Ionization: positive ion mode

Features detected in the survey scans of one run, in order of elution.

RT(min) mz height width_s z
15.14 564.546 3.2e1 8 -
15.14 622.618 3.0e1 11 -
15.14 540.545 2.9e1 14 -
15.14 644.613 2.5e1 6 -
15.14 494.811 2.1e1 5 -
15.14 543.195 2.0e1 8 -
15.14 124.964 2.0e1 7 -
15.14 553.556 1.7e1 6 -
15.14 313.903 1.6e1 4 -
15.14 535.503 1.6e1 5 -
15.14 504.449 1.6e1 7 -
15.15 245.881 4.3e1 7 -
15.15 524.518 3.7e1 5 -
15.15 453.785 3.5e1 4 -
15.15 606.602 3.2e1 4 -
15.15 156.993 2.2e1 17 -
15.15 630.588 2.1e1 9 -
15.15 518.470 1.9e1 7 -
15.15 185.988 1.7e1 8 -
15.15 678.672 1.5e1 6 -
15.15 111.864 1.4e1 4 -
15.15 515.357 4.4e1 5 -
15.15 552.539 3.4e1 5 -
15.15 576.546 3.3e1 7 -
15.15 167.989 2.5e1 11 -
15.15 510.405 2.3e1 5 -
15.15 535.494 2.1e1 5 -
15.15 676.668 2.1e1 3 -
15.15 468.467 1.3e1 3 -
15.15 500.521 1.1e1 4 -
15.16 559.380 4.2e1 6 -
15.16 113.965 2.3e1 6 -
15.16 652.657 2.1e1 3 -
15.16 273.166 1.5e1 4 -
15.16 595.582 1.4e1 3 -
15.17 165.992 5.3e1 26 -
15.17 146.981 2.9e1 4 -
15.17 207.024 1.8e1 4 -
15.17 582.467 1.1e1 4 -
15.18 608.605 3.5e1 5 -
